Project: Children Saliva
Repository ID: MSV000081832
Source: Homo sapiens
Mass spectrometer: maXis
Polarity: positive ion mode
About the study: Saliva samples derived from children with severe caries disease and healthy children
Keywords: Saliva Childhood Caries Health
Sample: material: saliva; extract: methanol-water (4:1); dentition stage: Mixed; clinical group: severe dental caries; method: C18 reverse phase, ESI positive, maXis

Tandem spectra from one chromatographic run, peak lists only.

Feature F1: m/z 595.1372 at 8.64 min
156.0415 (7), 185.1145 (9), 223.0627 (46), 224.0611 (8), 225.0430 (18), 266.9990 (30), 267.9973 (18), 268.9918 (16), 281.0498 (43), 282.0554 (10), 283.0310 (9), 286.0114 (8), 287.2560 (8), 295.1016 (7), 297.0807 (49), 298.0908 (20), 299.0613 (93), 300.0594 (25), 301.0569 (25), 305.2341 (8), 333.0904 (7), 355.0694 (100), 356.0650 (16), 357.0778 (15), 371.0959 (14), 547.3998 (8), 551.3422 (9), 592.4250 (9)

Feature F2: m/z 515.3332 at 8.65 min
102.9829 (3), 139.0096 (3), 231.1368 (5), 251.0485 (7), 279.0382 (3), 307.1067 (8), 310.1958 (2), 329.1410 (5), 345.1648 (5), 347.1447 (3), 362.9059 (3), 363.1708 (15), 384.2513 (3), 401.2351 (3), 402.2995 (3), 403.2096 (3), 403.2365 (3), 404.2979 (3), 419.2388 (12), 428.0611 (3), 458.2523 (2), 459.4073 (3), 473.3617 (3), 475.2965 (13), 476.3032 (3), 498.4020 (3), 513.3523 (4), 515.3351 (100)

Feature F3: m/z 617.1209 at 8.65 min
101.0729 (8), 120.9925 (4), 179.0043 (5), 180.9983 (4), 225.0699 (5), 229.0048 (5), 230.9937 (4), 267.0071 (6), 269.1773 (5), 285.0142 (7), 299.0628 (5), 302.0626 (6), 355.0530 (5), 357.0614 (6), 365.2141 (5), 372.1091 (6), 373.0992 (10), 423.3560 (5), 430.4357 (6), 449.2958 (5), 533.3742 (5), 558.4539 (5), 575.3284 (4), 597.1445 (5), 615.4070 (6), 615.4801 (9), 615.5792 (6), 617.1201 (100)

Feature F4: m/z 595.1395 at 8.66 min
101.0687 (10), 194.1558 (10), 207.0351 (10), 208.0322 (10), 220.1687 (8), 223.0628 (56), 225.0420 (38), 249.0016 (10), 265.0187 (9), 267.0028 (18), 281.0517 (75), 282.0539 (8), 283.0277 (13), 285.0052 (10), 286.0329 (9), 297.0867 (52), 298.0854 (15), 298.1540 (8), 299.0623 (100), 300.0662 (22), 310.3073 (11), 326.1619 (8), 355.0685 (77), 356.0706 (18), 357.0643 (18), 358.0649 (8), 371.1082 (18), 391.2005 (10)

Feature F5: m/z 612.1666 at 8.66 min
207.0349 (11), 223.0640 (33), 225.0484 (18), 226.0383 (9), 248.0414 (9), 265.0213 (12), 267.0022 (8), 281.0506 (38), 281.2900 (10), 282.0478 (14), 283.0415 (9), 283.2675 (15), 297.0833 (100), 298.0856 (31), 299.0637 (50), 300.0630 (15), 312.2860 (9), 355.0705 (22), 356.0554 (12), 357.0715 (14), 371.1013 (21), 372.0883 (9), 373.0745 (32), 373.1032 (19), 374.0799 (9), 595.1337 (18), 609.4522 (18), 612.1708 (9)

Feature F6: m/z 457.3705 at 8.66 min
97.0988 (22), 101.0586 (31), 102.9847 (28), 114.1379 (26), 120.9930 (30), 121.0053 (24), 121.0647 (24), 123.0802 (24), 125.1305 (36), 153.0002 (26), 162.0179 (23), 163.1507 (22), 171.0274 (24), 175.0191 (25), 199.1465 (29), 201.1780 (35), 217.1525 (21), 221.0832 (27), 223.2034 (23), 277.2925 (24), 283.2374 (27), 289.1835 (58), 290.1856 (18), 416.3687 (26), 420.3861 (20), 441.2828 (22), 455.3163 (37), 457.3655 (100)

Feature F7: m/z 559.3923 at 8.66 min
84.0458 (24), 97.0990 (19), 132.0679 (24), 141.0786 (21), 141.1003 (15), 151.1171 (17), 152.0788 (16), 164.0771 (17), 165.0889 (17), 219.2076 (16), 236.2529 (17), 239.2015 (15), 273.1826 (18), 278.2744 (23), 317.1281 (28), 355.9838 (20), 373.1875 (36), 373.2476 (15), 419.2338 (38), 429.2533 (100), 485.3100 (24), 486.3265 (28), 517.3579 (20), 541.3808 (77), 543.4007 (24), 543.4287 (18), 557.4099 (25), 557.4498 (40)

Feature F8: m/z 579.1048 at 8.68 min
125.1297 (38), 128.1430 (24), 154.0987 (18), 221.0791 (20), 222.1081 (20), 251.0457 (25), 267.1315 (25), 324.2942 (22), 330.1596 (30), 355.0684 (21), 363.1607 (22), 419.0010 (35), 475.0054 (46), 475.3251 (21), 476.9962 (19), 493.2416 (21), 501.3990 (19), 517.3477 (24), 518.3494 (33), 539.3338 (36), 563.0811 (100), 564.1089 (32), 565.0742 (42), 576.4230 (57), 576.5597 (28), 577.4049 (19), 577.4637 (54), 579.1031 (61)

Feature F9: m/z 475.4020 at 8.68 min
84.0459 (13), 121.0121 (25), 151.1443 (14), 179.0005 (16), 217.0882 (11), 218.1250 (18), 218.1706 (11), 223.1206 (13), 226.2271 (13), 251.0435 (17), 253.0420 (13), 278.2483 (15), 288.1967 (19), 304.2420 (13), 309.1032 (13), 315.3020 (12), 373.2921 (11), 375.3612 (12), 393.3418 (10), 414.9874 (10), 433.2892 (13), 455.3710 (10), 458.3806 (10), 460.4032 (13), 472.3700 (13), 473.4059 (19), 473.5796 (13), 475.4042 (100)

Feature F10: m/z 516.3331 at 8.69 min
100.1105 (33), 104.9847 (46), 104.9985 (29), 109.0955 (44), 111.1120 (35), 120.9944 (25), 123.1156 (32), 124.1179 (26), 137.1158 (27), 152.1555 (31), 169.1811 (32), 207.2095 (54), 208.2202 (34), 218.2046 (28), 259.1841 (26), 309.1111 (35), 313.2011 (48), 319.2523 (27), 342.2861 (28), 392.3039 (28), 415.3892 (26), 419.2250 (25), 459.3059 (41), 475.2865 (28), 476.3009 (26), 496.4087 (26), 499.4198 (32), 516.3323 (100)

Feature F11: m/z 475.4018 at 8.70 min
83.0587 (18), 121.0125 (19), 124.0860 (19), 130.9967 (13), 153.0030 (15), 173.0607 (16), 209.1876 (14), 217.1600 (19), 218.1645 (13), 249.0765 (13), 251.0553 (15), 263.2302 (16), 325.3102 (15), 365.1649 (13), 375.2700 (12), 390.3045 (13), 407.3006 (16), 417.2651 (13), 419.2444 (15), 431.3779 (12), 445.4285 (16), 446.4158 (17), 457.3927 (37), 459.3781 (14), 473.3346 (25), 473.3662 (25), 473.3991 (47), 475.3991 (100)

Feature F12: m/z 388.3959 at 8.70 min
97.0989 (5), 112.1203 (5), 137.1189 (8), 137.1524 (5), 147.0900 (5), 167.0871 (7), 177.0867 (13), 206.1958 (6), 207.0974 (4), 211.2032 (5), 213.0260 (7), 220.2049 (6), 232.2026 (7), 245.2221 (6), 247.2451 (7), 260.2381 (5), 262.2606 (5), 279.2337 (4), 282.0453 (5), 283.1525 (5), 313.2958 (5), 343.3274 (5), 349.2661 (4), 369.2041 (5), 369.3566 (16), 371.2815 (5), 386.3520 (6), 388.3911 (100)

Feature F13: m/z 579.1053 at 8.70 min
101.0720 (69), 124.0768 (28), 124.1199 (34), 149.0458 (52), 196.9665 (31), 253.1735 (40), 289.1880 (28), 319.2278 (35), 359.1711 (25), 379.3412 (25), 395.0975 (29), 469.3633 (27), 475.0080 (49), 475.9972 (61), 503.4972 (25), 507.3294 (33), 535.3660 (26), 536.3478 (29), 541.5054 (33), 563.0738 (100), 564.0703 (36), 564.1017 (29), 575.4188 (29), 576.4153 (33), 576.5482 (87), 577.4012 (68), 577.4454 (88), 577.5165 (37)

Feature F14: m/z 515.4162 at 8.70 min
93.0689 (27), 95.1038 (29), 97.0977 (39), 111.1159 (26), 120.9973 (37), 123.1154 (63), 139.1569 (29), 187.0183 (38), 207.2090 (100), 208.0296 (36), 229.0661 (41), 289.1800 (29), 305.1578 (40), 315.1191 (27), 317.2989 (38), 341.3088 (51), 342.3257 (61), 440.4459 (38), 459.4286 (51), 471.4493 (26), 473.4183 (58), 495.3623 (30), 497.3438 (31), 497.4240 (30), 498.3987 (36), 499.4248 (28), 513.3667 (42), 515.4162 (95)

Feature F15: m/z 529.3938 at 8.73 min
95.0842 (13), 97.1050 (18), 105.0005 (26), 109.1010 (18), 120.9926 (14), 166.1703 (13), 177.0224 (17), 194.1990 (13), 197.0099 (14), 207.1360 (13), 259.2239 (13), 267.2065 (13), 281.2150 (17), 287.2968 (17), 289.1805 (13), 291.1479 (14), 305.1055 (13), 363.2314 (15), 402.3736 (13), 414.2909 (17), 415.2387 (20), 435.2614 (16), 489.3705 (14), 513.2916 (13), 521.3150 (14), 526.4092 (13), 527.4330 (17), 529.4017 (100)

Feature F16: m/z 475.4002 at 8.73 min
114.0897 (15), 123.0451 (13), 123.1150 (13), 127.1203 (21), 152.9921 (16), 153.9998 (18), 165.1663 (14), 172.0158 (13), 203.1402 (14), 205.1093 (15), 249.0545 (15), 265.0765 (16), 308.1237 (14), 365.1699 (14), 407.3079 (14), 419.4240 (14), 439.3866 (14), 441.3866 (13), 455.3807 (21), 457.3975 (25), 458.4207 (13), 459.3767 (13), 459.4128 (15), 473.2664 (15), 473.3239 (21), 473.3708 (21), 473.3927 (23), 475.3999 (100)

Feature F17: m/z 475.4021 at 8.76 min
121.0160 (16), 122.9932 (7), 163.0388 (8), 190.1067 (8), 195.1921 (11), 202.1731 (6), 213.0444 (8), 215.0289 (16), 223.1157 (7), 251.0468 (83), 252.0478 (20), 257.2175 (8), 265.2506 (8), 307.0708 (7), 307.1094 (100), 309.1282 (8), 363.1746 (100), 364.1757 (11), 419.2357 (61), 420.2400 (42), 427.3173 (8), 455.3796 (13), 458.4138 (10), 459.4626 (11), 472.7195 (7), 473.3112 (9), 473.3678 (12), 475.3992 (44)

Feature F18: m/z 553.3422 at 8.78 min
257.2112 (10), 355.2874 (8), 441.2141 (9), 497.2783 (100), 498.2840 (35), 499.2855 (5), 537.4470 (12), 538.3030 (8), 550.6340 (15), 551.5233 (5), 551.6340 (12), 553.3437 (5)

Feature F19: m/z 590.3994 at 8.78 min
181.0049 (4), 251.0460 (55), 252.0477 (12), 307.1079 (39), 308.1077 (5), 363.1695 (58), 364.1770 (15), 419.2354 (34), 420.2404 (14), 475.2948 (100), 476.2984 (25), 477.2974 (6), 497.2755 (11)

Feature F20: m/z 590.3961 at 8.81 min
82.9310 (7), 114.0947 (8), 120.9952 (8), 180.0014 (14), 251.0478 (26), 261.1420 (8), 284.9151 (7), 307.1140 (31), 310.3110 (15), 355.0686 (8), 363.1721 (62), 364.1841 (13), 419.2373 (59), 420.2466 (17), 422.1414 (11), 423.3651 (9), 434.2367 (12), 459.1840 (7), 475.2934 (100), 476.2976 (49), 514.4778 (9), 531.4730 (7), 587.4545 (7), 587.5509 (17), 588.2853 (7), 588.3966 (7), 588.4337 (9), 588.5873 (13)

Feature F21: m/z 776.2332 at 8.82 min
149.0450 (17), 223.0625 (29), 224.0638 (9), 266.9977 (31), 281.0518 (42), 285.0117 (11), 297.0806 (25), 299.0628 (31), 300.0662 (9), 341.0184 (15), 355.0688 (87), 356.0635 (10), 359.0264 (28), 371.1011 (100), 372.1038 (38), 373.0882 (9), 415.0375 (10), 429.0865 (23), 445.1177 (33), 446.1185 (24), 447.1145 (16), 504.1067 (10), 519.1426 (17), 693.9902 (12), 741.1937 (10), 772.6823 (17), 773.6748 (15), 776.2275 (12)

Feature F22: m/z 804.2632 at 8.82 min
129.1119 (11), 184.0726 (13), 191.0684 (14), 209.0317 (11), 240.1000 (11), 244.1600 (13), 264.2707 (20), 264.3099 (14), 267.2639 (12), 289.2029 (11), 299.0523 (13), 302.2145 (16), 305.0173 (13), 315.1216 (12), 325.2462 (12), 369.0451 (18), 387.0731 (13), 407.1837 (22), 429.1176 (12), 439.3959 (24), 445.1183 (15), 513.4315 (12), 685.4145 (11), 715.4896 (11), 738.4188 (13), 744.6755 (12), 801.6968 (24), 804.2628 (100)

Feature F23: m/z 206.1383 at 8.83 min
164.1048 (12), 165.1038 (8), 170.1148 (10), 177.0843 (7), 187.1057 (10), 188.1342 (27), 206.1403 (100)

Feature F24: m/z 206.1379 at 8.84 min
121.0726 (15), 139.0926 (16), 165.0901 (10), 188.1130 (16), 189.1310 (16), 206.1364 (100)

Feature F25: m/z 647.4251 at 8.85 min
109.0999 (3), 213.1410 (2), 219.0617 (3), 264.1002 (3), 264.2622 (3), 265.1771 (3), 285.2681 (3), 289.1027 (3), 291.0797 (6), 322.1118 (3), 330.1222 (3), 347.1428 (3), 363.1568 (3), 367.1080 (3), 368.1128 (4), 391.3088 (3), 423.1664 (10), 424.1723 (3), 463.4008 (3), 479.2310 (15), 535.2969 (13), 536.2955 (5), 564.2930 (3), 591.3592 (13), 592.3501 (4), 603.4871 (4), 645.5872 (3), 647.4211 (100)

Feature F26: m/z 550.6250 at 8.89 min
101.0665 (5), 123.1146 (13), 132.1069 (5), 137.0589 (7), 139.1137 (6), 165.1623 (7), 191.1804 (6), 247.1657 (6), 263.1644 (5), 281.2973 (6), 298.3360 (6), 299.3539 (5), 313.1779 (4), 316.1330 (4), 319.2212 (6), 347.8372 (4), 383.1624 (4), 471.4086 (6), 476.4373 (5), 489.4352 (4), 508.3763 (5), 509.3003 (5), 518.2789 (4), 528.4951 (6), 546.9749 (4), 547.7746 (6), 548.4089 (9), 550.6263 (100)

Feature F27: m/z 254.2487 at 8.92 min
95.0827 (17), 185.0742 (100), 212.2314 (74), 219.2108 (65), 235.1430 (74)

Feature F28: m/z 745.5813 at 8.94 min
180.9740 (23), 224.9829 (44), 225.9953 (25), 239.0026 (95), 239.0896 (19), 240.9813 (27), 255.0014 (25), 258.9752 (22), 325.0750 (40), 326.0754 (30), 342.1183 (21), 358.1562 (23), 393.1787 (36), 399.1687 (26), 409.1682 (21), 437.1866 (30), 455.2063 (48), 496.2821 (26), 509.2852 (23), 511.2614 (32), 549.3085 (26), 661.4257 (33), 677.4769 (43), 679.4475 (83), 680.4509 (62), 702.4240 (28), 703.4364 (30), 745.5877 (100)

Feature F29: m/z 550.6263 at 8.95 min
111.1193 (11), 163.9626 (8), 169.1921 (6), 252.0248 (7), 253.2540 (7), 265.2629 (3), 295.2769 (5), 296.2529 (5), 298.3494 (17), 311.1569 (4), 314.1923 (5), 346.3524 (3), 364.2505 (4), 385.2083 (6), 458.3809 (5), 471.4514 (5), 486.2912 (4), 490.3749 (7), 491.3649 (5), 518.3359 (6), 519.3852 (4), 535.4033 (5), 544.1844 (4), 547.5267 (4), 548.3635 (5), 548.4220 (7), 548.5373 (5), 550.6234 (100)

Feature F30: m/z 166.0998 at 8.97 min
123.0522 (44), 124.0900 (97), 125.0817 (100), 150.0572 (92)

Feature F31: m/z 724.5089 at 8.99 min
196.1698 (10), 313.1794 (11), 327.0775 (18), 383.1341 (26), 437.1845 (40), 438.1872 (10), 439.2047 (14), 440.1937 (9), 455.1906 (17), 493.2441 (42), 495.2599 (26), 511.2599 (30), 512.2800 (9), 550.3069 (18), 551.3256 (21), 567.3159 (22), 568.3260 (16), 605.3661 (11), 606.3725 (10), 607.3994 (20), 623.3861 (40), 624.3873 (54), 661.4406 (14), 663.4426 (9), 679.4490 (73), 679.7037 (9), 680.4474 (43), 724.5108 (100)

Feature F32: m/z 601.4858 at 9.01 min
104.9989 (13), 109.1000 (4), 123.0152 (6), 164.9830 (8), 179.0004 (22), 180.9759 (4), 180.9953 (6), 182.9907 (4), 194.9958 (20), 196.9749 (8), 197.0099 (9), 198.9873 (5), 210.9936 (13), 213.0053 (10), 228.9970 (11), 236.0276 (6), 249.0772 (7), 263.0914 (5), 267.0889 (11), 281.1089 (9), 283.0853 (4), 345.2172 (3), 485.3127 (3), 531.4064 (52), 532.4175 (26), 533.4048 (6), 534.3983 (7), 601.4835 (100)

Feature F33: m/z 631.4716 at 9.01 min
97.0736 (5), 100.0860 (4), 101.0705 (100), 102.1261 (6), 153.0914 (4), 267.0882 (5), 297.0799 (7), 357.0681 (4), 531.4210 (7), 533.4806 (4), 629.5136 (4)

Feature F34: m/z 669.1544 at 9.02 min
112.0779 (7), 139.0854 (10), 139.1017 (7), 207.0333 (15), 209.0208 (8), 223.0634 (35), 224.0632 (9), 226.0415 (8), 240.0961 (7), 265.0238 (9), 267.0001 (21), 268.0075 (7), 281.0489 (12), 283.0547 (7), 285.0109 (34), 297.0815 (28), 297.8770 (7), 298.0937 (9), 299.0614 (45), 355.0730 (100), 356.0686 (32), 357.0658 (18), 371.0988 (62), 372.1017 (17), 373.0977 (14), 391.2040 (7), 430.0839 (12), 485.3734 (7)

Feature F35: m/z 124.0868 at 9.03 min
105.9574 (2), 124.0869 (100)

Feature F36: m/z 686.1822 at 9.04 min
153.0875 (8), 181.1488 (9), 223.0626 (71), 224.0696 (19), 225.0453 (48), 250.9704 (10), 266.9961 (15), 267.9946 (19), 281.0509 (43), 282.0492 (20), 283.0439 (17), 285.0078 (26), 297.0797 (28), 298.0856 (19), 299.0647 (59), 300.0717 (14), 303.0240 (9), 341.0141 (19), 355.0713 (100), 356.0668 (32), 357.0682 (16), 369.0703 (10), 371.0985 (64), 372.1042 (60), 373.0967 (27), 429.0865 (19), 432.0852 (14), 686.1867 (50)

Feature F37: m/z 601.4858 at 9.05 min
164.9831 (10), 165.9870 (3), 179.0009 (33), 179.9981 (3), 180.9922 (3), 194.9982 (16), 196.0038 (4), 197.0103 (8), 198.9976 (4), 199.0026 (4), 210.9869 (2), 212.0015 (2), 213.0074 (3), 214.0176 (2), 214.9817 (5), 229.0025 (6), 230.0022 (5), 230.9908 (2), 236.0218 (2), 249.0797 (2), 263.0994 (3), 267.0891 (2), 281.1079 (6), 283.2605 (2), 298.1020 (2), 518.3922 (2), 599.6180 (2), 601.4865 (100)

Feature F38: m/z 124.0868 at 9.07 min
105.9539 (1), 124.0863 (100)

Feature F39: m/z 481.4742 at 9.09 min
110.1089 (22), 139.1416 (21), 147.0326 (22), 171.1332 (24), 181.1965 (32), 195.0103 (19), 195.1094 (19), 199.1828 (31), 215.2144 (16), 225.2291 (44), 226.2282 (27), 227.0227 (17), 273.2532 (17), 277.2198 (22), 282.2782 (38), 293.1336 (19), 293.2276 (13), 354.2144 (16), 368.3086 (18), 414.4259 (11), 419.3665 (11), 420.3923 (15), 425.4190 (21), 431.2392 (19), 447.4196 (15), 452.2451 (11), 479.3101 (19), 481.4765 (100)

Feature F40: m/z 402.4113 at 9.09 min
95.0872 (12), 97.0672 (14), 109.1040 (14), 111.1157 (35), 140.1439 (13), 147.1128 (12), 150.1350 (9), 167.1421 (16), 177.1625 (17), 210.9911 (19), 218.2028 (17), 232.2026 (18), 257.2326 (16), 259.2459 (11), 261.2622 (11), 301.2940 (14), 356.3364 (12), 383.3726 (11), 385.2417 (10), 385.3861 (18), 387.2175 (11), 387.3721 (15), 390.7194 (15), 400.3718 (28), 402.4062 (100)

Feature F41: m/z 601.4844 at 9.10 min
101.0824 (2), 164.9863 (19), 179.0012 (25), 180.0089 (4), 180.9773 (11), 194.9947 (10), 195.9924 (3), 196.9720 (6), 197.0086 (5), 198.9989 (2), 210.9872 (4), 213.0060 (8), 215.0039 (3), 219.0363 (2), 220.0251 (2), 228.9981 (6), 230.0048 (5), 249.0789 (5), 263.0952 (4), 267.0929 (7), 269.0149 (2), 281.1006 (4), 366.3284 (2), 449.3087 (3), 517.3896 (2), 599.4132 (2), 599.5035 (4), 601.4853 (100)

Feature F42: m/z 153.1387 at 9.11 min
135.0925 (6), 153.1377 (100)

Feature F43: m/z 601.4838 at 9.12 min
123.0119 (3), 164.9887 (11), 178.9995 (25), 180.9823 (7), 180.9991 (7), 182.9756 (3), 182.9950 (2), 183.9774 (3), 194.9953 (15), 195.0298 (2), 197.0128 (7), 198.0129 (3), 210.9889 (7), 213.0064 (6), 214.9863 (3), 229.0006 (11), 249.0805 (3), 267.0907 (4), 281.1007 (3), 283.0842 (5), 297.0938 (3), 469.2862 (3), 531.4044 (16), 532.4073 (12), 533.4062 (4), 599.4199 (3), 599.4623 (3), 601.4833 (100)

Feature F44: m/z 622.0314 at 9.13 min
87.0556 (6), 183.1757 (5), 189.0224 (4), 227.9139 (4), 249.8979 (4), 267.2019 (5), 269.9995 (3), 291.2034 (5), 309.9495 (4), 329.2108 (5), 362.1886 (4), 393.9570 (4), 411.9785 (3), 413.9744 (7), 415.9706 (3), 416.9744 (6), 432.0033 (4), 456.9875 (3), 475.9899 (9), 477.9796 (6), 540.0093 (8), 541.0162 (3), 553.3959 (4), 558.0142 (4), 574.4541 (4), 583.5577 (4), 619.4553 (5), 622.0275 (100)

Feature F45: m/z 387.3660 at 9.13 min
111.1165 (9), 123.1107 (8), 124.1160 (17), 151.1134 (14), 178.1267 (15), 203.1674 (7), 213.1627 (12), 225.0401 (12), 233.2296 (14), 235.2122 (8), 247.2454 (10), 248.2493 (8), 275.2689 (11), 283.0430 (11), 315.2961 (10), 368.4109 (6), 385.2076 (7), 385.2849 (10), 385.3322 (12), 385.3804 (2), 387.3646 (100)

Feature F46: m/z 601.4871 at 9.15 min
127.1112 (2), 164.9837 (7), 179.0018 (27), 179.9994 (3), 180.9845 (8), 181.9756 (2), 182.9976 (3), 194.9956 (13), 196.9769 (5), 197.0129 (7), 198.0085 (2), 198.9908 (6), 213.0095 (5), 228.9989 (10), 229.9963 (3), 264.0988 (3), 281.1056 (3), 282.1044 (3), 283.0779 (6), 289.0939 (3), 402.2142 (2), 411.8624 (2), 428.0181 (3), 531.4080 (18), 532.4070 (7), 599.4279 (5), 599.5349 (2), 601.4849 (100)

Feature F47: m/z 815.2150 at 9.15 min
147.0673 (6), 221.0829 (19), 239.0919 (19), 250.9673 (9), 266.9963 (21), 281.0508 (24), 282.0519 (8), 285.0076 (8), 299.0624 (33), 300.0599 (9), 326.9661 (6), 341.0193 (11), 355.0680 (100), 356.0721 (32), 357.0680 (13), 359.0244 (6), 360.0349 (6), 373.0776 (7), 400.9796 (6), 415.0340 (6), 429.0875 (16), 430.0876 (6), 503.1100 (8), 504.1055 (6), 505.1057 (6), 577.1231 (17), 770.6793 (6), 771.6769 (11)

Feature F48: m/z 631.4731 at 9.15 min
100.1103 (10), 101.0697 (100), 102.0678 (14), 179.9984 (10), 229.0072 (7), 239.0066 (13), 241.1766 (10), 255.1551 (6), 283.0831 (8), 304.2832 (12), 391.2273 (10), 403.2279 (6), 418.9957 (9), 443.2073 (7), 459.2013 (7), 471.3905 (9), 532.4139 (7), 542.5015 (7), 587.5618 (6), 612.4895 (11), 628.4583 (6), 629.4582 (6), 629.5076 (23), 629.6143 (7), 631.4819 (10)

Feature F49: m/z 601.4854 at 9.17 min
164.9868 (13), 178.9995 (31), 180.0000 (15), 194.9937 (23), 197.0114 (16), 198.9955 (6), 210.9868 (5), 213.0065 (17), 220.0349 (4), 229.0034 (10), 247.0108 (6), 263.0948 (4), 267.0846 (7), 268.0979 (6), 281.1060 (4), 291.2004 (4), 309.0836 (4), 415.2373 (7), 471.2998 (15), 472.2955 (8), 527.3593 (7), 528.3694 (5), 531.4105 (30), 532.4099 (14), 583.4241 (20), 584.4227 (11), 599.4583 (7), 601.4853 (100)

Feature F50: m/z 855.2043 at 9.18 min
175.1336 (14), 196.9729 (10), 207.0306 (11), 219.1441 (10), 221.0869 (10), 228.0398 (9), 231.2069 (9), 240.0137 (18), 268.0403 (10), 268.9918 (17), 282.0497 (17), 285.0140 (9), 299.0573 (17), 343.0056 (14), 355.0800 (19), 356.0664 (12), 357.0790 (18), 359.0283 (10), 371.1020 (26), 373.0979 (15), 431.0866 (18), 445.1206 (33), 446.1229 (11), 505.0997 (10), 576.3786 (11), 579.1147 (14), 852.8206 (9), 855.2038 (100)

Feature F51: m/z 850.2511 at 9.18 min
97.1058 (10), 223.0659 (21), 265.0114 (13), 266.9971 (48), 281.0522 (19), 285.0118 (16), 297.0838 (28), 299.0668 (12), 299.9295 (14), 301.0732 (10), 355.0726 (63), 356.0661 (18), 357.0613 (25), 361.0179 (9), 371.1014 (55), 372.1014 (22), 373.0925 (15), 417.0313 (10), 429.0893 (35), 431.0827 (9), 445.1210 (46), 451.2668 (9), 519.1379 (9), 702.5778 (9), 807.9979 (100), 809.0129 (29), 846.7649 (13), 847.9430 (17)
